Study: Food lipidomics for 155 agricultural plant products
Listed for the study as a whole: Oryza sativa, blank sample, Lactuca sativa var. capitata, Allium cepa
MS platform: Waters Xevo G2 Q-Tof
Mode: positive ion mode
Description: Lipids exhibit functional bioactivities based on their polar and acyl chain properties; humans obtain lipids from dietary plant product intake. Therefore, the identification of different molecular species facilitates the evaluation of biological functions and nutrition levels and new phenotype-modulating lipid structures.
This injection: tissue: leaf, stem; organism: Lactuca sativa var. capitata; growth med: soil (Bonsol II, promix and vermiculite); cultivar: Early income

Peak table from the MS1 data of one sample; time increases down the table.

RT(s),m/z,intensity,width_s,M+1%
507,538.455,3.4e2,4,-
508,862.807,3.4e2,11,-
508,645.657,3.2e2,5,-
508,852.787,3.0e2,6,-
508,889.794,1.6e3,8,-
508,978.876,7.7e2,3,-
508,854.725,4.4e2,6,-
509,810.756,7.9e2,3,-
509,862.771,6.1e2,6,-
509,869.692,4.9e2,3,-
509,854.737,4.7e2,7,-
509,950.813,4.0e2,3,-
509,207.159,3.8e2,7,-
509,759.559,3.7e2,3,-
509,907.530,3.3e2,12,-
509,964.857,7.8e2,5,-
509,893.534,7.0e2,3,-
509,149.025,6.7e2,17,-
509,918.811,5.1e2,5,-
509,697.471,3.6e2,11,-
510,775.713,3.7e2,5,-
510,966.850,3.4e2,3,-
511,871.567,1.4e3,7,-
511,891.851,4.9e2,6,-
511,129.102,3.6e2,4,-
512,334.265,4.5e2,5,-
512,925.818,4.2e2,4,-
512,646.662,4.2e2,6,-
512,873.582,3.5e2,7,-
512,877.815,1.1e3,5,37
512,810.766,8.4e2,5,45
512,760.580,3.6e2,6,-
513,879.744,1.1e3,4,63
513,944.836,5.7e2,4,85
513,869.672,5.1e2,5,-
513,837.782,4.5e2,5,-
513,167.036,4.1e2,6,-
513,924.766,3.4e2,6,-
513,758.572,7.1e2,7,-
513,893.547,6.0e2,8,-
513,715.512,4.5e2,12,-
513,944.818,4.3e2,8,-
513,991.880,4.2e2,5,-
514,149.027,4.3e2,3,-
514,207.165,4.0e2,5,-
514,916.832,1.4e3,4,-
514,941.838,1.1e3,4,-
514,615.611,1.0e3,5,-
514,872.576,9.1e2,8,-
514,687.650,8.8e2,6,-
514,836.773,6.7e2,3,-
515,690.505,1.1e3,10,37
515,190.960,6.6e2,5,-
515,782.556,5.0e2,5,-
515,129.105,3.8e2,3,-
516,695.455,5.7e2,6,-
516,713.495,5.6e2,5,-
516,190.956,4.9e2,8,-
516,688.500,4.0e2,7,-
516,878.787,3.9e2,5,-
516,830.710,1.6e3,5,-
516,994.831,1.3e3,6,-
516,928.841,9.4e2,3,-
516,907.763,5.6e2,3,-
517,871.577,1.6e3,12,-
517,994.858,1.3e3,7,83
517,712.482,6.4e2,6,-
517,575.505,4.5e2,8,-
517,894.526,4.2e2,3,-
517,620.642,3.3e2,5,-
517,690.638,4.6e2,4,-
517,970.843,3.8e2,5,-
518,706.657,6.3e2,5,-
518,904.850,4.7e2,4,-
518,673.469,3.5e2,4,-
518,1036.898,3.4e2,3,-
519,905.759,7.9e2,8,71
519,922.751,3.2e2,4,-
519,691.619,7.9e2,6,-
519,995.823,3.8e2,4,-
519,1030.897,3.2e2,7,-
519,1203.347,3.0e2,2,-
520,944.837,6.6e2,3,-
520,710.673,5.3e2,3,-
520,1016.883,5.0e2,3,-
520,719.458,3.7e2,5,-
520,893.532,6.0e2,4,-
520,930.836,3.1e2,4,-
521,862.790,7.1e2,9,81
521,155.116,4.2e2,2,-
521,970.854,3.5e2,5,-
521,707.654,3.1e2,4,-
521,766.646,3.0e2,2,-
521,688.482,4.4e2,8,-
522,714.498,1.6e3,2,44
522,188.959,8.8e2,7,-
522,967.840,7.1e2,2,43
522,695.468,6.8e2,5,39
522,894.545,6.0e2,16,-
522,784.547,3.0e2,3,-
522,862.777,8.1e2,4,-
522,537.450,7.9e2,3,-
522,190.963,5.7e2,3,-
522,707.665,4.3e2,7,-
522,693.723,4.1e2,2,-
522,903.828,3.9e2,2,-
522,697.477,3.5e2,4,-
522,693.711,7.7e2,6,-
522,704.638,5.8e2,2,-
522,575.501,4.9e2,16,-
522,852.781,3.1e2,4,-
522,582.618,1.2e3,6,-
522,872.599,8.4e2,3,-
522,697.465,3.5e2,2,-
523,170.128,1.1e3,10,-
523,682.647,7.4e2,5,-
523,695.457,6.3e2,6,-
523,411.389,6.3e2,5,-
523,688.494,5.5e2,3,-
523,710.736,4.5e2,3,-
523,1297.167,4.3e2,5,-
523,782.547,4.0e2,5,-
523,711.741,3.8e2,4,-
523,705.626,3.4e2,4,-
523,1247.233,9.8e2,6,81
523,593.628,8.2e2,4,-
523,695.632,3.7e2,2,-
523,1219.206,3.6e2,3,-
523,697.491,3.0e2,8,-
524,591.616,4.1e2,7,-
524,205.193,3.4e2,4,-
524,888.803,6.4e2,4,-
524,747.613,3.6e2,7,-
525,1291.204,1.5e3,4,62
525,712.504,7.9e2,8,-
525,825.785,7.4e2,7,-
525,1322.365,4.8e2,5,58
525,1249.261,4.4e2,6,-
525,231.211,3.5e2,7,-
525,827.766,3.1e2,7,-
526,1317.394,1.5e3,6,-
526,1274.188,1.5e3,6,111
526,608.631,8.1e2,7,57
526,691.518,7.4e2,8,-
526,279.167,4.1e2,7,-
526,167.034,3.7e2,5,-
527,715.517,7.7e2,10,-
527,839.580,7.5e2,3,-
527,494.467,7.2e2,6,-
527,964.824,6.4e2,5,-
527,1283.365,5.4e2,6,63
527,392.288,4.2e2,7,-
527,865.778,3.3e2,7,-
527,129.100,3.1e2,5,-
528,678.594,8.3e2,5,-
528,477.447,7.8e2,4,-
528,995.864,6.3e2,5,-
528,782.564,3.8e2,6,-
529,712.488,8.3e2,5,-
529,679.631,5.9e2,4,-
529,758.564,5.1e2,3,-
529,952.840,3.9e2,5,83
529,841.758,3.2e2,5,-
530,690.503,1.3e3,16,-
530,190.958,9.5e2,9,-
530,383.369,8.3e2,6,-
530,688.497,6.3e2,3,-
530,780.541,3.1e2,4,-
530,719.464,3.0e2,4,-
530,169.135,6.4e2,5,-
530,778.745,5.3e2,4,-
530,1114.750,4.3e2,1,-
530,1036.905,4.2e2,4,-
530,1005.867,4.1e2,3,-
530,575.522,3.0e2,4,-
530,994.863,8.7e2,2,-
530,749.630,7.6e2,4,-
530,894.820,7.2e2,3,-
530,1063.922,6.4e2,4,-
530,696.662,4.4e2,2,-
530,1025.887,6.3e2,4,-
530,749.605,4.9e2,2,-
530,673.487,4.3e2,4,-
530,779.746,4.3e2,4,-
530,1005.848,3.8e2,4,-
530,695.467,3.1e2,2,-
530,857.750,3.1e2,2,-
531,777.733,6.8e2,3,-
531,129.104,4.4e2,6,-
531,678.614,1.1e3,6,-
531,854.794,9.6e2,2,-
531,690.624,7.9e2,5,-
531,1318.398,6.1e2,1,-
531,383.362,5.7e2,3,-
531,395.370,5.5e2,7,-
531,965.816,5.0e2,2,-
531,716.517,4.8e2,6,-
531,1113.750,4.2e2,2,-
531,704.636,4.0e2,2,-
531,149.931,8.8e2,9,-
